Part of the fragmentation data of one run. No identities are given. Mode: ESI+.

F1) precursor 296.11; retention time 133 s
• 55.0551[2]
• 72.0815[4]
• 151.0389[6]
• 179.0337[18]
• 194.0445[2]
• 196.0603[8]
• 208.0603[5]
• 250.1071[100]
• 278.1022[2]
• 296.1127[21]

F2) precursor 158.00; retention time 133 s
• 78.9977[15]
• 97.0080[47]
• 106.9923[28]
• 111.0235[1]
• 121.0079[1]
• 125.0026[100]
• 130.0651[3]
• 139.0182[5]
• 148.0185[2]
• 158.0027[3]

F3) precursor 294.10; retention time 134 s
• 55.0551[10]
• 72.0815[35]
• 164.1071[7]
• 192.1017[29]
• 194.0439[8]
• 195.0287[28]
• 220.0967[16]
• 248.0916[100]
• 266.1021[30]
• 294.0975[52]

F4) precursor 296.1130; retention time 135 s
• 55.0547[1]
• 72.0816[3]
• 151.0389[5]
• 179.0338[17]
• 194.0446[2]
• 196.0603[6]
• 208.0600[4]
• 250.1072[100]
• 278.1022[1]
• 296.1129[21]

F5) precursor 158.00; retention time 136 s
• 65.8980[2]
• 78.9976[16]
• 97.0080[52]
• 106.9922[30]
• 111.0235[2]
• 125.0026[100]
• 130.0649[3]
• 139.0181[5]
• 148.0186[2]
• 158.0031[3]

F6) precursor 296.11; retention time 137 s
• 55.0550[2]
• 72.0815[5]
• 136.0390[2]
• 151.0390[5]
• 179.0337[18]
• 194.0443[2]
• 196.0603[6]
• 208.0604[6]
• 250.1071[100]
• 296.1123[20]

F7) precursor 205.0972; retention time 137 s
• 118.0653[23]
• 130.0652[2]
• 132.0807[6]
• 142.0648[2]
• 143.0729[4]
• 144.0806[11]
• 146.0599[51]
• 159.0916[7]
• 170.0598[4]
• 188.0704[100]

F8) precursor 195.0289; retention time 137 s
• 55.0550[1]
• 65.0393[4]
• 83.0498[2]
• 93.0340[3]
• 111.0444[17]
• 121.0286[1]
• 136.0474[1]
• 139.0389[12]
• 167.0340[3]
• 195.0287[100]

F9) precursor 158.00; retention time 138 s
• 78.9977[16]
• 97.0081[51]
• 106.9923[29]
• 111.0237[2]
• 121.0078[2]
• 125.0027[100]
• 130.0652[3]
• 139.0181[4]
• 148.0185[2]
• 158.0029[2]

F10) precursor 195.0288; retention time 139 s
• 55.0550[1]
• 65.0393[4]
• 83.0498[2]
• 93.0340[3]
• 111.0443[18]
• 121.0284[1]
• 139.0389[11]
• 167.0337[2]
• 177.0906[2]
• 195.0287[100]

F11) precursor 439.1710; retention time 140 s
• 179.0337[33]
• 196.0602[20]
• 208.0601[21]
• 229.1549[10]
• 234.0759[100]
• 264.1227[71]
• 280.0813[59]
• 292.1179[38]
• 308.0762[46]
• 439.1711[29]

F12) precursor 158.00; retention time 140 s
• 78.9976[13]
• 97.0080[47]
• 106.9923[27]
• 111.0236[1]
• 121.0079[1]
• 125.0026[100]
• 130.0652[2]
• 139.0181[5]
• 148.0182[2]
• 158.0027[3]

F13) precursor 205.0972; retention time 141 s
• 97.0081[2]
• 118.0653[20]
• 125.0024[3]
• 132.0807[5]
• 143.0729[4]
• 144.0806[10]
• 146.0600[46]
• 159.0916[7]
• 170.0600[4]
• 188.0704[100]

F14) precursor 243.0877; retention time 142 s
• 130.0654[1]
• 145.0759[3]
• 157.0634[1]
• 170.0712[4]
• 172.0868[22]
• 198.0660[11]
• 200.0819[2]
• 215.0825[1]
• 216.0766[14]
• 243.0876[100]

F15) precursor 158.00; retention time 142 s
• 60.9871[1]
• 78.9976[14]
• 97.0081[48]
• 106.9923[28]
• 111.0236[1]
• 125.0026[100]
• 130.0652[2]
• 139.0181[4]
• 148.0186[2]
• 158.0026[3]

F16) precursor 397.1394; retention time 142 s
• 66.0469[2]
• 66.0506[5]
• 144.0807[100]
• 153.0546[4]
• 179.0340[2]
• 181.0494[92]
• 217.0971[41]
• 238.0711[4]
• 266.0668[1]
• 397.1425[4]

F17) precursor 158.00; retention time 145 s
• 78.9976[14]
• 97.0080[47]
• 106.9922[27]
• 111.0237[2]
• 121.0075[2]
• 125.0026[100]
• 130.0650[2]
• 139.0182[4]
• 148.0188[2]
• 158.0026[3]

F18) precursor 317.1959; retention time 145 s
• 67.0549[40]
• 69.0341[29]
• 71.0498[33]
• 81.0705[34]
• 111.0442[46]
• 129.0548[100]
• 137.0598[28]
• 263.1641[49]
• 281.1746[70]
• 299.1852[28]

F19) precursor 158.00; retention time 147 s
• 60.9871[2]
• 78.9976[15]
• 97.0080[49]
• 106.9922[28]
• 111.0236[2]
• 121.0079[1]
• 125.0026[100]
• 139.0181[5]
• 148.0187[2]
• 158.0026[2]

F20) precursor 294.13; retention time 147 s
• 65.9790[15]
• 72.0815[50]
• 147.1045[9]
• 154.0859[14]
• 194.0445[14]
• 195.0286[53]
• 234.1133[12]
• 248.0913[18]
• 266.1021[66]
• 294.1338[100]

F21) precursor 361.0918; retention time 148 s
• 65.9445[16]
• 125.0595[3]
• 153.0546[4]
• 169.0759[12]
• 181.0494[100]

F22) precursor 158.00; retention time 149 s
• 78.9976[15]
• 97.0080[49]
• 106.9923[29]
• 111.0237[1]
• 121.0077[2]
• 125.0026[100]
• 130.0651[1]
• 139.0181[5]
• 148.0184[2]
• 158.0029[3]

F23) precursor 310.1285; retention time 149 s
• 69.0706[7]
• 151.0388[3]
• 153.0546[1]
• 179.0337[19]
• 196.0603[16]
• 208.0602[25]
• 264.1228[100]
• 292.1160[1]
• 310.1281[24]

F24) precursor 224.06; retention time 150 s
• 72.9378[31]
• 93.0703[26]
• 113.9639[56]
• 131.9742[49]
• 155.9745[64]
• 156.9825[25]
• 177.9564[36]
• 200.9720[100]
• 208.0316[26]
• 210.0117[81]

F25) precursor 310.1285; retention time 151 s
• 69.0706[6]
• 151.0389[2]
• 179.0339[17]
• 196.0604[14]
• 208.0603[24]
• 222.0760[1]
• 264.1229[100]
• 292.1160[1]
• 310.1283[24]

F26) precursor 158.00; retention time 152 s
• 78.9977[15]
• 97.0080[47]
• 106.9923[27]
• 111.0236[2]
• 121.0079[1]
• 125.0027[100]
• 130.0079[1]
• 139.0181[5]
• 148.0183[2]
• 158.0029[3]

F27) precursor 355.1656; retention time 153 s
• 123.0808[9]
• 144.0808[100]
• 146.0600[16]
• 151.0754[83]
• 188.0707[35]
• 205.0972[38]
• 217.0971[74]
• 264.1233[11]
• 310.1288[13]
• 355.1681[10]

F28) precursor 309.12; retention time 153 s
• 179.0342[11]
• 180.0369[15]
• 196.0324[13]
• 197.0637[16]
• 207.0490[24]
• 252.0497[13]
• 253.0538[42]
• 263.1117[100]
• 281.1212[12]
• 309.1161[69]

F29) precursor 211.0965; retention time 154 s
• 91.0548[4]
• 129.0701[4]
• 137.0600[9]
• 147.0802[4]
• 160.0521[4]
• 165.0910[13]
• 175.0755[16]
• 178.0627[4]
• 179.0341[5]
• 193.0861[100]

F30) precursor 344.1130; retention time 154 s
• 67.0551[2]
• 91.0548[11]
• 95.0496[2]
• 103.0544[2]
• 105.0704[6]
• 120.0810[6]
• 151.0390[14]
• 179.0339[22]
• 298.1074[100]
• 344.1130[34]

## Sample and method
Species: Epicoccum nigrum
Mass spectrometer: Q Exactive Plus
Preparation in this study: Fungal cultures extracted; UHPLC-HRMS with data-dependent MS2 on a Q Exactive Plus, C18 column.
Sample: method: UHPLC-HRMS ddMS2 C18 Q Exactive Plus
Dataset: environmental fungi dataset 01
Tags: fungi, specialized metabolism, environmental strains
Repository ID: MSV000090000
